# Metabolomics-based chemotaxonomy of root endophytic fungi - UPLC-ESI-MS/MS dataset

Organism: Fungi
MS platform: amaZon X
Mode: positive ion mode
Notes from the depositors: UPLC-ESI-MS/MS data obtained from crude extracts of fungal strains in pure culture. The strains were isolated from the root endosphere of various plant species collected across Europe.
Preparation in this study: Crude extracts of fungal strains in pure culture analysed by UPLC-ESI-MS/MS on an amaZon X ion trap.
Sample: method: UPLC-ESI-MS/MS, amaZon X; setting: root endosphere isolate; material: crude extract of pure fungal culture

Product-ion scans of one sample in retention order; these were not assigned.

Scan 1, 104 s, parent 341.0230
M/Z  abundance
322.0984  100.0
323.1054  87.6
167.1152  50.0
295.9259  49.1
296.3042  42.6
281.9030  41.9
314.2770  40.0
325.1250  38.8
296.8663  38.7
221.0991  34.1
289.8656  33.0
214.9281  32.7
247.0860  32.3
322.3409  25.1

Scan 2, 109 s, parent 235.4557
M/Z  abundance
159.0502  100.0
191.1799  78.2
189.1282  75.9
175.0555  61.8
157.0969  54.2
217.0438  51.3
207.0077  48.2
147.1366  40.7
185.0882  39.9
131.0520  38.6
176.0907  29.0
179.1042  23.9
163.0952  21.9
203.0594  20.7

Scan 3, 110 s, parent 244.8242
M/Z  abundance
120.0714  100.0
209.1273  72.1
217.1324  62.4
186.1434  59.0
215.0111  46.6
200.9921  36.8
242.9906  32.5
199.1779  32.2
132.9903  25.4
225.9895  24.9
131.0840  22.8
149.1288  21.8
187.1009  21.8
202.1474  21.5

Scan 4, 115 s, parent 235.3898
M/Z  abundance
189.0879  100.0
159.1255  95.5
175.0297  67.1
191.1091  60.1
203.0722  53.9
217.0127  52.9
185.0967  45.6
157.0887  45.2
176.0594  36.8
207.0566  33.9
147.1058  31.9
144.0780  24.7
139.0510  22.6
150.9951  13.5

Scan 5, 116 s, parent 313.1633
M/Z  abundance
253.2402  100.0
295.0794  84.1
267.1172  70.5
251.0190  69.6
293.0565  64.5
227.0406  57.0
282.1166  56.1
133.0375  52.4
296.0351  50.2
217.0033  49.1
239.2318  47.3
277.2073  45.2
137.0804  41.4
238.9660  39.9

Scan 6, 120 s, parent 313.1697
M/Z  abundance
295.2305  100.0
267.1758  63.4
239.0627  51.9
123.0458  47.7
293.1432  39.3
257.2476  38.0
295.9869  36.5
255.9428  36.0
205.0635  35.6
225.1267  34.8
201.1492  33.6
221.0850  32.3
109.0532  30.8
283.1426  30.4

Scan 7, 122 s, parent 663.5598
M/Z  abundance
551.2690  100.0
607.2998  79.1
552.2654  42.9
495.2642  30.5
608.2726  22.6
496.2475  18.4
607.5226  10.1
567.7343  9.5
644.2107  8.6
535.1018  7.6
644.9539  6.0
647.4013  5.4
623.3971  5.3
551.5736  5.1

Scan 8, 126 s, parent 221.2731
M/Z  abundance
218.7857  100.0
193.1143  70.1
201.0512  70.0
159.1784  51.5
191.1155  50.8
205.0218  45.6
191.9905  44.5
154.0531  43.4
202.1817  39.4
172.9904  36.4
146.9594  35.3
183.0843  26.2
195.8968  22.8
201.9279  19.3

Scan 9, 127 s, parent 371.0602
M/Z  abundance
129.0320  100.0
355.1151  81.9
334.1022  66.7
352.8872  59.5
147.1188  55.6
111.0800  53.2
326.0186  51.8
352.0406  43.0
368.0126  39.5
310.1622  39.2
227.1383  36.4
353.9156  34.9
240.8069  33.8
311.1226  32.9

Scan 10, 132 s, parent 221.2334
M/Z  abundance
201.0117  100.0
174.0844  59.8
218.9906  41.3
193.0530  37.1
111.0197  33.7
140.8962  18.4
155.1464  16.3
118.9909  16.0
203.2439  14.1
109.1381  14.0
202.9277  13.9
131.1451  13.5
107.0499  11.5
191.0221  7.0

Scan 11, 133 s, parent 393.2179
M/Z  abundance
268.1448  100.0
269.1173  38.6
376.2415  22.9
267.1116  20.5
258.9400  20.4
270.0992  18.5
251.0989  15.0
376.0165  12.8
148.9568  12.2
372.1624  12.0
211.0135  9.9
279.0527  9.2
294.2411  9.0
264.0359  9.0

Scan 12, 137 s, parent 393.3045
M/Z  abundance
268.1441  100.0
269.1743  45.8
335.0692  23.4
333.0339  19.9
375.2258  18.3
213.0961  15.2
330.2093  15.1
335.2701  14.3
225.0757  14.2
258.9973  13.8
347.9481  13.8
332.0372  13.6
313.1494  12.6
150.0241  12.3

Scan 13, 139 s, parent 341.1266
M/Z  abundance
265.1417  100.0
322.0975  71.2
164.0531  32.3
321.2680  31.2
283.1626  27.2
298.0315  24.7
285.7095  23.2
317.8486  22.3
227.1824  21.9
135.0612  20.2
234.1932  20.2
326.0682  17.4
229.1585  16.8
191.0946  16.4

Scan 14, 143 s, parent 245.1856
M/Z  abundance
217.0480  100.0
215.1099  38.5
227.0410  31.8
120.0263  29.2
200.1209  26.5
187.1828  25.1
197.1313  24.8
201.0051  17.0
183.1468  15.1
203.9045  14.9
225.0229  9.9
131.0784  9.9
180.9904  8.7
118.9906  8.1

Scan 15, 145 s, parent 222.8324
M/Z  abundance
181.0174  100.0
111.1298  44.1
205.1955  29.2
163.1705  23.2
165.0738  22.9
181.2159  15.9
187.0531  11.6
199.0874  11.2
149.0169  9.8
203.0315  9.6
199.9902  9.5
129.0840  8.9
173.1467  8.0
175.9283  6.8

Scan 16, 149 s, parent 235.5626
M/Z  abundance
191.1036  100.0
189.1603  90.1
157.0991  88.0
159.0880  75.4
175.1104  74.4
203.0774  66.1
185.0345  46.5
217.0597  43.3
178.9962  37.2
207.1158  36.0
161.0988  29.8
176.0623  29.3
139.0397  27.1
147.0188  26.2

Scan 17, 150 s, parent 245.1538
M/Z  abundance
186.1733  100.0
215.0146  91.7
199.0671  87.6
120.1542  62.8
217.0941  61.8
227.0693  43.9
201.0094  42.1
131.1151  40.0
226.1158  27.7
203.0680  23.2
204.0215  20.4
209.1184  19.5
186.9175  16.2
182.9907  16.0

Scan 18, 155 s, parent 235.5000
M/Z  abundance
189.0682  100.0
191.1258  99.5
159.1066  89.6
175.0862  82.5
217.0002  77.1
147.0586  74.4
185.0999  51.7
157.0838  50.8
203.0502  40.4
176.0908  36.7
206.9938  28.3
151.0535  20.9
105.0950  20.7
131.0178  16.2

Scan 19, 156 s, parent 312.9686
M/Z  abundance
295.1636  100.0
239.1402  58.1
267.1341  55.0
227.1552  50.8
147.1087  45.9
276.8033  36.4
199.1870  34.3
209.2671  33.8
151.0637  32.4
199.9832  31.9
257.2091  31.9
109.1055  31.1
237.2057  30.6
256.0797  30.2

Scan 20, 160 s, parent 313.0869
M/Z  abundance
295.1508  100.0
267.0889  96.9
294.1316  74.6
293.0166  68.3
268.1643  67.1
299.0536  64.2
194.0201  57.0
297.1713  54.4
283.1677  54.2
257.0974  47.6
278.1281  44.8
225.1782  41.3
255.9811  38.7
111.0418  36.0

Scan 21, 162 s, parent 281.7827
M/Z  abundance
265.1837  100.0
247.1434  72.2
263.1258  66.3
217.0546  43.4
264.0792  34.6
179.9898  34.1
163.1570  31.5
233.0946  31.4
257.9766  30.3
148.0666  26.8
149.0630  26.6
258.9105  25.6
235.1808  24.3
221.0929  24.0

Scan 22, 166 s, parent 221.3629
M/Z  abundance
203.9594  100.0
165.0220  91.0
199.9280  82.5
176.8653  72.8
159.0843  58.4
175.0546  45.1
197.9277  35.9
121.1156  35.1
203.0531  29.0
205.8964  28.4
178.9278  24.9
111.1467  22.5
201.1456  13.6
192.0174  8.0

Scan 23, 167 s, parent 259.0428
M/Z  abundance
241.0983  100.0
187.0503  72.1
163.0531  66.4
230.2162  61.9
201.2027  61.7
103.1279  51.6
174.0533  51.2
230.8708  46.9
235.7866  46.6
257.2050  43.6
211.8998  35.8
213.2720  34.4
224.9595  32.2
166.9278  31.9

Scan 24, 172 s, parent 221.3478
M/Z  abundance
202.0727  100.0
201.0628  38.1
191.0179  30.7
203.1249  29.1
175.1157  28.7
161.0655  28.3
111.0916  18.4
193.1110  16.6
179.0843  15.3
162.9906  14.1
165.1051  13.4
159.0780  13.3
147.1155  11.9
108.1451  11.8

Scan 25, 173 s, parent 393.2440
M/Z  abundance
268.0869  100.0
269.1581  69.3
376.1454  46.5
267.1069  35.4
261.9554  32.6
149.0817  30.0
373.9228  28.2
323.2217  25.6
375.3693  25.3
121.0867  20.3
278.9490  20.1
364.0037  20.0
225.0323  19.5
177.9775  19.0

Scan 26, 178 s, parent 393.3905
M/Z  abundance
268.1216  100.0
269.1407  48.0
375.0986  31.3
335.2408  29.9
370.7563  25.8
376.2681  25.3
258.9546  24.3
295.1587  23.6
251.1581  20.6
333.9926  20.5
373.8210  20.1
173.0205  18.2
253.1120  17.0
267.0774  16.4

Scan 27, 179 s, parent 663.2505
M/Z  abundance
607.2713  100.0
551.2534  60.1
608.3458  23.1
495.1477  16.8
552.3199  13.9
601.8631  11.8
496.1779  11.6
614.7825  11.1
625.9282  11.0
626.8872  9.6
604.2692  7.7
607.5112  7.0
602.9125  7.0
617.3249  6.9

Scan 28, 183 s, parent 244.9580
M/Z  abundance
186.2349  100.0
217.0047  65.8
161.0842  58.3
215.1846  56.3
201.1169  51.3
227.1520  44.8
225.0850  37.5
200.1069  37.0
242.9593  36.1
187.0435  26.2
197.0533  23.1
199.1162  21.9
214.8707  21.6
153.9907  21.2

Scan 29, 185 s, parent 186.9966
M/Z  abundance
166.9279  100.0
144.1121  79.8
167.0874  73.5
184.0219  35.0
121.1195  33.3
158.0530  27.3
154.8840  25.0
109.1309  21.9
157.1780  21.0
125.1107  19.1
115.0973  13.2
161.8965  7.0

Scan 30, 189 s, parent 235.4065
M/Z  abundance
189.0915  100.0
191.1449  95.3
159.1248  68.2
217.0803  61.8
175.1608  57.9
157.0734  52.8
203.1149  52.5
185.0041  46.7
147.1367  43.3
176.1187  43.2
207.0918  38.6
131.0626  37.3
144.0726  27.6
161.1256  25.4

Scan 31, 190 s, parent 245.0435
M/Z  abundance
120.0312  100.0
201.0678  58.4
215.0201  50.3
226.0671  48.4
135.1157  38.7
161.0732  33.8
228.9668  28.6
181.0580  26.4
216.0205  25.0
187.1138  24.8
141.0091  22.0
191.1466  19.6
149.0630  19.2
224.9867  18.2

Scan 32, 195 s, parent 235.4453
M/Z  abundance
189.1153  100.0
159.0983  82.9
147.1274  69.2
191.0986  66.1
203.0490  48.3
175.0825  36.4
185.0679  35.2
193.1606  32.0
207.0687  22.7
151.0546  22.5
217.0541  22.1
176.0923  17.5
157.0785  14.2
119.0367  12.0

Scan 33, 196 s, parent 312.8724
M/Z  abundance
267.1777  100.0
293.1798  85.2
295.2873  77.3
277.1583  74.4
176.9963  54.7
239.1403  52.5
275.1074  45.3
145.0651  44.1
283.1884  43.5
248.9520  37.7
256.0527  37.3
270.8666  36.6
228.2223  34.4
227.0428  33.0

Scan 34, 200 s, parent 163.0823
M/Z  abundance
142.9596  100.0
161.1025  64.7
116.8970  60.4
160.7982  21.3
133.0470  19.7

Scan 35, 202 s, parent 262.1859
M/Z  abundance
233.9877  100.0
175.9055  71.2
217.9511  58.7
235.0306  57.0
203.8605  46.7
243.0855  46.6
218.9281  38.2
203.1145  30.1
129.9473  29.4
157.9366  26.8
226.8789  25.9
245.0397  25.5
214.0529  25.0
217.0031  23.5

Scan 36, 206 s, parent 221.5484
M/Z  abundance
174.9908  100.0
175.8031  86.9
202.9277  62.2
107.9277  54.8
137.0229  53.8
164.9588  51.2
203.8278  48.5
220.0218  42.7
201.9896  30.0
111.0920  28.6
187.9897  9.8
162.8927  8.9
162.0169  8.8
112.8865  3.2

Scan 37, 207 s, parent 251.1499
M/Z  abundance
233.0661  100.0
233.9561  97.6
231.0397  62.4
209.0481  54.9
244.8656  43.8
223.0325  38.9
225.9315  33.3
191.0442  32.9
145.0310  30.5
235.9112  27.6
173.9201  26.8
180.9819  26.0
232.0988  24.9
151.0865  22.6

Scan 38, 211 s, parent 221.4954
M/Z  abundance
202.9549  100.0
193.0843  85.7
134.0461  51.6
203.1114  38.8
148.9591  38.0
160.0840  35.0
137.1779  25.9
121.0536  25.0
190.0542  23.5
179.9286  22.0
218.8642  16.8
178.0518  15.5
203.8955  14.6
194.0836  12.9

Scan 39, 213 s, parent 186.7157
M/Z  abundance
167.0243  100.0
140.9920  75.7
121.0839  41.4
115.0530  31.5
158.1626  14.9
157.1100  6.8
149.0047  5.6

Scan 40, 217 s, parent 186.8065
M/Z  abundance
139.0134  100.0
167.1028  84.0
149.1197  56.2
162.0540  55.1
140.9574  48.6
143.9891  18.8
142.9898  9.5
139.9873  4.8
161.8537  4.4

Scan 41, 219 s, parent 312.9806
M/Z  abundance
293.1053  100.0
295.0953  68.7
283.1870  52.3
279.1506  46.7
289.9593  42.7
113.1155  39.1
191.0077  32.8
295.3221  32.0
265.8042  31.6
227.0449  30.8
295.9982  29.1
252.0466  28.3
255.9965  24.7
294.0757  23.7

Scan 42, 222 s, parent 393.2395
M/Z  abundance
300.0645  100.0
375.0711  54.8
216.0486  40.7
361.0917  29.9
301.1060  21.8
343.0595  8.2
376.1028  8.2
362.0127  6.0
217.0831  5.9
333.0225  5.3
268.1360  4.9
204.0527  3.2
344.0139  2.7
334.1107  2.3

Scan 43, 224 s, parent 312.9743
M/Z  abundance
283.1326  100.0
294.0376  98.6
295.0886  89.4
293.1266  67.0
113.0425  56.3
285.9710  51.6
256.0164  49.4
263.0528  48.9
240.8243  48.6
267.1309  48.3
205.0719  47.3
297.1255  46.5
199.8734  45.1
191.0583  43.1

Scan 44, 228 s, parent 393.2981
M/Z  abundance
300.0268  100.0
268.1528  71.9
216.0073  61.0
361.0053  54.1
375.0493  36.9
301.0265  28.0
267.1967  24.8
335.2364  19.2
333.1670  19.1
377.1574  12.7
259.0156  12.2
376.0446  12.2
320.1764  11.8
211.1355  11.6

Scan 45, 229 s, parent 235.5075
M/Z  abundance
189.1036  100.0
159.0584  75.2
175.0771  58.8
157.0579  53.3
217.0774  53.2
176.0953  45.4
203.0292  38.3
190.9812  34.4
185.1054  34.4
131.1061  33.7
207.0953  32.6
161.0607  30.2
179.1137  29.1
193.0887  22.7

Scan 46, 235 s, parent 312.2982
M/Z  abundance
176.9834  100.0
188.0218  92.5
145.0538  85.1
293.1913  13.3
275.0365  11.6
178.0450  9.5
266.1644  9.0
117.0856  8.3
295.1219  7.8
283.2148  7.0
253.0725  6.7
115.0813  6.4
296.0621  6.0
175.0385  5.8

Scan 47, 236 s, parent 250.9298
M/Z  abundance
207.0441  100.0
230.9757  26.7
219.0044  15.6
168.0513  15.5
208.9956  13.1
204.9382  12.8
189.0308  11.4
233.1008  10.6
191.0789  8.5
163.0823  7.1
232.1603  6.7
206.2627  6.2
134.9975  6.0
181.0830  5.9

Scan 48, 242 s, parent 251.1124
M/Z  abundance
232.9966  100.0
231.0690  69.0
190.9999  44.4
220.9880  41.1
167.0112  36.5
219.0278  29.9
207.1765  27.7
232.0811  27.2
159.0113  26.5
168.9593  25.7
234.0992  23.9
231.2755  23.8
139.1718  21.1
189.1081  18.4

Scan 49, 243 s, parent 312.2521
M/Z  abundance
293.0511  100.0
257.0346  62.2
188.0573  49.1
253.0644  48.5
292.0351  44.1
145.0450  36.2
283.0693  35.1
177.1136  31.3
251.1316  30.4
294.1732  28.1
199.0064  27.8
218.1155  27.4
175.0264  25.6
189.0455  24.8

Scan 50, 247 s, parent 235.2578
M/Z  abundance
159.0863  100.0
189.1380  90.1
203.0687  89.1
175.1219  88.0
217.1485  55.7
131.0886  51.5
191.0172  49.8
157.0568  42.4
147.0760  40.1
176.2209  30.5
185.0995  27.1
119.1039  24.4
162.0856  20.7
161.1297  20.1

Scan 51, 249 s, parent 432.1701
M/Z  abundance
403.1216  100.0
415.1990  75.5
416.1371  16.8
413.0463  9.7
401.1411  9.3
414.0619  8.5
385.0215  5.5
387.0549  5.4
404.0754  5.0
397.1815  4.4
289.1615  3.8
430.3557  3.5
396.0770  3.4
341.1080  3.3

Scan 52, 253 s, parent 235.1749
M/Z  abundance
189.1394  100.0
191.1434  86.7
159.1269  74.9
203.0739  50.0
175.0643  48.6
176.1396  45.8
157.0845  39.8
205.0732  37.4
161.0451  36.7
185.0363  36.1
207.1459  28.9
131.1383  26.4
147.0807  20.0
217.1097  19.8

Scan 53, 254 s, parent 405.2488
M/Z  abundance
387.1247  100.0
388.0508  26.3
352.9611  22.7
246.1107  18.9
385.8352  15.5
388.2642  14.2
247.2695  13.4
386.0884  13.4
245.0704  11.3
230.1156  9.5
286.9607  9.3
389.1875  8.8
316.9279  8.8
333.3033  8.4

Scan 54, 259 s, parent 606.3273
M/Z  abundance
517.9974  100.0
561.9425  66.0
518.9750  33.8
562.9247  17.6
489.9895  15.6
519.9664  8.2
519.1349  5.0
490.9867  4.5
563.8995  4.5
588.9038  3.2
517.0713  2.5
560.8839  2.5
516.0357  2.4
544.0631  2.3

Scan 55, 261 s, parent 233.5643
M/Z  abundance
205.0372  100.0
190.0639  23.5
175.1180  19.9
204.0226  14.6
206.1613  12.7
187.0096  9.6
174.9281  7.9
215.1822  7.6
196.0219  6.0
173.9591  5.4
219.0213  5.2
201.0842  4.7
214.1467  4.3
216.0219  4.2

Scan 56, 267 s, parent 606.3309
M/Z  abundance
587.9446  100.0
588.9201  98.9
569.9747  66.2
569.0564  57.6
587.1224  55.2
542.8794  51.1
560.9695  46.9
541.9478  43.7
571.0543  43.0
546.0012  41.5
558.9963  39.5
544.0172  35.9
518.0640  35.3
589.8990  34.5

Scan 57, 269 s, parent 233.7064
M/Z  abundance
205.0802  100.0
158.8657  40.5
174.0954  38.7
157.1468  33.3
216.1069  22.1
217.7802  21.3
214.9368  21.1
175.0043  20.9
217.9415  20.4
215.0896  20.0
148.9906  19.9
173.1463  19.1
119.0841  16.6
200.9597  15.7

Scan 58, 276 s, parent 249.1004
M/Z  abundance
187.0316  100.0
159.0495  67.7
189.0539  51.9
231.0817  41.3
221.0658  35.1
161.0957  20.8
131.0809  19.4
204.0502  17.2
199.0411  11.1
157.0089  11.1
217.0412  10.9
171.0261  10.3
133.0629  10.2
219.0071  9.9

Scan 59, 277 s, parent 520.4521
M/Z  abundance
503.2014  100.0
501.0198  68.7
457.0831  60.9
502.0728  46.3
249.0776  39.5
464.9360  38.2
484.0432  34.4
458.1060  31.3
491.0484  29.0
493.0380  28.6
456.0223  25.5
463.0507  24.9
467.0962  24.9
489.9134  24.5

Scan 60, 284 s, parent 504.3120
M/Z  abundance
487.1757  100.0
459.2297  67.4
460.2385  15.4
205.0119  13.4
488.1844  12.2
469.1629  11.9
341.0831  10.3
309.0734  9.0
249.0491  8.1
478.0889  6.6
221.0868  5.8
485.9573  5.3
487.8982  5.1
485.1131  4.9

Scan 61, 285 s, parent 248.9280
M/Z  abundance
231.0046  100.0
169.1794  56.1
187.0624  53.5
159.0022  53.0
229.0947  50.5
247.2416  34.1
173.1379  28.0
205.1156  26.9
156.9919  26.0
188.0843  25.4
202.9812  20.8
155.0219  20.7
214.0846  19.9
186.0844  17.5

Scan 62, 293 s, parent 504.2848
M/Z  abundance
487.1426  100.0
459.1900  88.5
486.0073  58.8
485.0339  36.3
466.9937  34.5
486.1967  30.1
311.0214  26.9
467.9784  24.3
469.0193  23.7
460.1936  21.2
258.9191  19.8
431.0850  19.2
371.0694  18.7
433.0164  18.4

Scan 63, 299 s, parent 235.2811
M/Z  abundance
191.0354  100.0
175.0633  44.8
159.1002  32.6
189.0708  31.0
217.0481  27.3
185.0540  24.4
203.0994  23.9
215.1558  21.1
149.1090  15.7
157.0687  13.9
205.1975  13.5
147.0836  9.6
131.1138  9.3
199.0715  8.0

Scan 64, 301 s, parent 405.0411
M/Z  abundance
265.1145  100.0
387.1328  83.5
263.0903  80.5
385.1729  70.1
389.1613  60.4
245.1019  54.6
386.1052  41.1
369.1395  28.0
359.1636  24.6
251.1181  24.4
329.1280  18.4
264.1228  14.6
388.1185  14.3
303.0858  13.8

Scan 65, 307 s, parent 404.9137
M/Z  abundance
387.1526  100.0
388.1441  21.4
385.2077  12.6
247.1517  7.9
245.1166  6.5
265.1337  3.5
263.1365  2.8
248.1194  2.3
386.1561  2.2
303.1135  2.1

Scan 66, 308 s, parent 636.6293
M/Z  abundance
617.8876  100.0
619.1531  88.7
507.9958  88.0
477.9660  67.4
466.9030  62.1
587.8694  57.5
591.2269  44.0
592.3542  35.7
589.8615  30.2
618.8243  29.8
468.9023  28.1
447.9958  27.8
600.9260  26.3
508.9830  22.0

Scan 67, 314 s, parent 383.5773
M/Z  abundance
347.1823  100.0
329.1912  52.7
365.1684  50.1
348.1797  22.2
330.1970  16.1
311.1628  12.9
366.2213  8.3
364.1941  5.4
367.1159  2.9
189.1572  2.8
349.1609  2.4
346.2231  2.3
249.0861  2.2
312.1449  2.1

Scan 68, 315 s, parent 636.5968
M/Z  abundance
619.1958  100.0
617.9681  79.1
618.1998  61.8
620.1052  37.0
401.1753  34.3
608.8788  31.5
249.1414  31.5
617.3467  31.4
499.0894  28.8
616.8307  26.5
600.9741  23.4
574.0521  21.8
591.2176  21.2
412.9291  20.9

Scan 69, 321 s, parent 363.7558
M/Z  abundance
345.1451  100.0
191.0766  50.1
327.1528  38.2
175.1600  32.2
281.0815  26.2
193.1711  24.9
173.0360  23.3
211.1131  20.7
346.1109  20.6
347.1739  19.3
309.1602  18.5
145.1460  16.5
328.1369  16.4
277.0788  14.9

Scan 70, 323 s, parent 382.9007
M/Z  abundance
363.1771  100.0
365.1494  23.5
364.1506  22.5
347.1779  18.4
345.1645  13.0
329.1872  9.7
191.0690  8.1
327.1210  7.0
281.1447  4.2
346.1822  3.3
175.1913  3.1
211.1381  2.9
366.1941  2.8
173.0741  2.7

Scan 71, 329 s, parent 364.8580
M/Z  abundance
329.1743  100.0
347.1567  81.6
311.1772  35.9
189.1209  16.0
293.1675  13.7
330.1700  13.3
187.1514  10.3
345.1405  9.9
223.1407  9.2
348.1664  8.6
147.1106  8.5
312.1150  7.7
203.0930  6.7
327.2048  6.3

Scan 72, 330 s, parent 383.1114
M/Z  abundance
365.1840  100.0
347.1972  59.7
329.1982  33.2
366.1781  18.8
330.2093  12.6
348.1669  12.5
311.1823  6.6
363.2114  4.7
293.1668  4.4
187.1194  3.9
189.1507  3.5
312.2770  2.6
177.1522  2.1

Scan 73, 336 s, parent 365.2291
M/Z  abundance
347.1569  100.0
329.2057  54.0
348.1412  16.9
330.1499  12.7
311.1452  11.8
345.1638  9.2
189.1549  7.0
327.1569  5.6
187.1306  3.9
312.1397  3.3
346.1664  3.1
221.0470  3.0
293.1242  2.8
147.1251  2.8

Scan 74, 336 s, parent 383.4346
M/Z  abundance
365.1924  100.0
347.1664  91.9
329.1944  29.8
348.1622  21.6
366.1747  14.9
330.1880  10.1
364.1096  8.2
311.1522  6.0
367.0850  4.0
189.1397  4.0
312.1948  3.9
346.0941  3.3
195.0976  2.3
187.1199  2.1

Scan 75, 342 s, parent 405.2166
M/Z  abundance
387.1625  100.0
247.1338  58.4
265.1438  40.6
388.2035  19.0
263.1400  14.7
385.1446  11.7
248.1761  9.5
359.1708  7.7
357.1704  7.3
386.1770  7.3
249.0734  7.1
389.1902  5.8
245.1966  4.9
266.1364  4.2

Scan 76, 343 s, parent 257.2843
M/Z  abundance
229.0364  100.0
239.0363  98.2
243.0083  23.3
201.0695  22.7
225.0209  21.3
197.0328  14.3
198.0926  11.2
215.0436  11.1
211.0643  7.8
229.9916  6.0
241.9748  4.8
226.1140  4.2
240.0436  3.8
183.0242  3.6

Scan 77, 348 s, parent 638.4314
M/Z  abundance
620.0127  100.0
620.9879  31.1
601.9805  25.1
558.0063  17.1
558.9874  15.8
603.0035  11.0
540.0080  9.9
621.9948  7.5
504.0120  7.2
522.9777  6.5
540.9984  5.4
618.9766  4.8
479.0611  4.7
506.9991  4.3

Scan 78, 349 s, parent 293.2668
M/Z  abundance
275.0441  100.0
257.0556  93.9
239.0549  13.8
276.0359  12.7
258.0620  10.3
247.0675  5.6
228.9840  3.2

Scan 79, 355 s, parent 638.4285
M/Z  abundance
620.0013  100.0
620.9940  33.3
558.0406  25.4
601.9921  23.8
559.0137  14.3
603.0099  10.2
622.0237  9.0
539.9836  7.8
504.0591  5.9
523.0203  5.9
559.9935  5.7
478.0379  4.8
521.9869  4.6
403.2106  3.7

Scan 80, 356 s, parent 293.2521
M/Z  abundance
275.0388  100.0
257.0395  98.7
229.0565  10.1
258.0490  8.6
247.0723  8.1
276.0666  7.0
239.0237  6.2
231.0791  6.0
203.0894  4.2

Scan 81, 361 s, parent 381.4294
M/Z  abundance
363.1717  100.0
191.0741  40.9
364.1420  20.0
211.1371  19.7
345.1349  16.6
173.0643  11.3
193.1106  10.0
277.1089  7.8
327.2069  7.2
145.0988  5.8
192.0510  5.5
131.1516  4.9
175.1422  4.0
197.0453  3.6

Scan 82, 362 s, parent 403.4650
M/Z  abundance
357.1711  100.0
249.0955  30.2
358.1432  17.7
385.1261  16.1
263.1173  8.1
319.1149  6.8
386.1531  4.5
245.0878  4.2
250.1390  4.1
375.1519  3.3
359.1254  3.0
237.0073  2.8
387.2769  2.5
339.1235  2.4

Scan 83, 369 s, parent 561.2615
M/Z  abundance
542.9462  100.0
324.9462  64.8
515.0488  57.7
497.0028  38.8
499.0820  26.2
453.0352  23.5
481.0335  21.5
544.0630  21.2
471.0170  19.9
516.0532  15.0
500.0180  11.6
498.0705  11.0
517.0884  11.0
326.0363  10.7

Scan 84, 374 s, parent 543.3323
M/Z  abundance
324.9800  100.0
325.9663  18.7
499.0182  12.0
515.0247  9.7
525.0635  7.6
278.9668  6.4
326.9688  4.6
497.0600  4.1
525.9526  3.1
500.0356  2.8
516.0659  2.7

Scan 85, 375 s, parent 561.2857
M/Z  abundance
543.0036  100.0
515.0419  59.5
324.9870  56.5
497.0283  32.2
499.0100  28.0
543.9895  25.9
516.0945  20.9
453.0761  19.4
498.0141  16.9
524.9779  15.8
471.0536  12.2
325.9883  11.8
480.9909  11.0
517.0046  10.4

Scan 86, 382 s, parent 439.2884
M/Z  abundance
421.0906  100.0
272.9595  63.8
402.1582  52.6
406.2191  51.2
420.2295  47.4
403.1284  46.8
423.2379  34.9
422.1386  32.1
375.2029  17.4
347.1075  16.2
379.0382  15.5
263.1117  15.4
381.0779  15.4
405.1790  15.0

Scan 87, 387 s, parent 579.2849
M/Z  abundance
533.0188  100.0
533.9984  28.0
517.0522  21.3
561.0023  21.3
471.0494  18.5
499.0399  11.6
487.0745  11.1
535.0096  11.0
473.1091  10.6
515.0394  9.5
472.0565  7.1
445.0783  6.0
562.0123  6.0
489.0530  5.3

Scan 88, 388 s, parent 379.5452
M/Z  abundance
347.1930  100.0
329.1734  30.4
348.1919  22.7
361.1513  20.4
343.1602  11.2
330.1581  8.6
311.1381  5.0
362.1748  3.6
325.1392  3.6
201.1083  2.9
203.0591  2.3
123.0635  2.3
297.1219  2.1
187.1331  2.1

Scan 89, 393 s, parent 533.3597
M/Z  abundance
515.0146  100.0
497.0272  65.0
471.0775  31.7
453.0604  30.9
516.0139  30.3
285.0294  28.4
489.0645  26.7
498.0556  19.6
487.0950  10.1
454.1018  8.6
490.0695  6.9
472.0386  6.8
469.0383  6.5
516.9849  5.5

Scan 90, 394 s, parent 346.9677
M/Z  abundance
329.2117  100.0
327.1440  31.3
177.1701  17.3
249.0902  16.0
311.1762  15.4
187.1259  11.7
189.1417  11.3
293.1686  11.0
291.1061  9.4
328.1420  9.4
309.1464  8.7
231.0590  8.6
330.1927  8.3
221.0551  8.2

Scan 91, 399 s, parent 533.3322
M/Z  abundance
514.9931  100.0
497.0181  81.0
471.0430  48.9
284.9806  40.3
489.0545  38.7
453.0030  32.9
498.0417  29.2
515.9843  26.7
487.0765  12.5
472.0835  11.4
490.0862  10.3
454.0753  9.0
516.9494  7.1
469.0659  6.8
